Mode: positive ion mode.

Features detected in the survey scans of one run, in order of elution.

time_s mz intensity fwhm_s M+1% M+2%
792 184.983 5.2e1 6 - -
792 551.338 2.3e1 3 - -
792 526.422 2.0e1 3 - -
793 417.233 4.5e1 8 - -
793 435.247 3.6e1 5 - -
793 138.966 1.9e1 4 - -
794 101.068 2.4e1 9 - -
794 157.079 2.1e1 5 - -
794 531.374 3.0e1 4 - -
794 507.315 2.3e1 5 - -
794 491.158 2.2e1 3 - -
794 128.949 1.9e1 9 - -
795 417.229 5.2e1 7 - -
795 419.262 2.8e1 3 - -
795 110.016 2.8e1 8 - -
795 297.234 1.7e1 12 - -
796 243.881 2.6e1 4 - -
796 375.247 2.2e1 5 - -
796 115.960 3.5e1 9 - -
797 137.964 1.7e1 16 - -
797 101.007 1.4e1 11 - -
798 158.958 3.2e1 3 - -
798 141.979 3.8e1 9 - -
798 117.958 1.3e1 11 - -
799 143.956 5.0e1 22 - -
799 184.979 5.0e1 9 - -
799 165.979 2.4e1 11 - -
800 115.963 3.2e1 10 - -
801 139.982 6.0e1 4 - -
801 113.961 2.3e1 15 - -
801 141.951 2.2e1 5 - -
801 245.875 1.6e1 5 - -
802 487.347 4.8e1 16 - -
802 182.960 3.4e1 4 - -
802 113.011 2.5e1 14 - -
802 144.977 1.5e1 9 - -
802 263.223 1.4e1 3 - -
803 140.992 4.3e1 12 - -
803 435.248 1.8e1 6 - -
803 488.346 1.5e1 3 - -
804 443.333 1.9e1 4 - -
805 154.962 2.3e1 4 - -
805 536.169 2.2e1 3 - -
806 241.884 2.2e1 4 - -
806 641.096 1.7e1 5 - -
806 184.982 5.2e1 6 - -
807 100.009 1.9e1 9 - -
807 514.293 1.4e1 4 - -
807 987.502 4.3e1 2 - -
807 536.178 3.7e1 3 - -
807 473.254 3.5e1 3 - -
807 141.954 3.3e1 6 - -
807 304.965 2.9e1 3 - -
808 300.973 2.8e1 5 - -
808 1019.430 1.7e1 9 - -
808 538.693 1.3e1 4 - -
808 578.185 5.6e1 12 - -
808 154.967 2.5e1 7 - -
808 417.234 2.0e1 5 - -
809 313.254 3.1e1 12 - -
809 115.961 2.5e1 12 - -
809 142.988 1.6e1 7 - -
809 290.602 4.8e1 8 - -
809 182.962 4.4e1 3 - -
809 1021.424 3.9e1 6 - -
809 223.980 2.7e1 5 - -
809 141.982 2.3e1 6 - -
809 947.501 2.1e1 5 - -
810 270.089 8.0e1 15 - -
810 537.178 7.1e1 9 - -
810 541.177 7.4e1 3 33 25
810 1009.461 1.5e1 8 - -
810 511.710 1.4e1 6 - -
810 271.586 1.3e1 6 - -
811 337.264 5.1e1 7 - -
811 536.172 3.6e1 10 - -
811 1022.442 2.2e1 5 - -
811 271.088 3.8e1 15 - -
811 491.270 3.4e1 5 - -
812 540.179 6.1e1 11 - -
812 304.967 3.7e1 9 - -
812 988.482 2.9e1 6 - -
812 580.196 2.9e1 10 - -
812 1023.434 2.5e1 8 - -
812 113.014 2.3e1 3 - -
812 607.167 2.0e1 4 - -
812 511.721 1.5e1 3 - -
813 541.170 7.5e1 5 - -
813 291.599 2.1e1 7 - -
813 619.092 1.4e1 9 - -
813 578.176 4.9e1 8 - -
813 223.988 2.7e1 6 - -
813 947.512 2.2e1 3 - -
813 685.099 1.6e1 7 - -
814 425.196 1.9e1 5 - -
814 128.946 1.5e1 7 - -
814 474.254 1.4e1 4 - -
815 443.326 4.1e1 14 - -
815 507.252 2.1e1 6 - -
815 438.386 1.6e1 4 - -
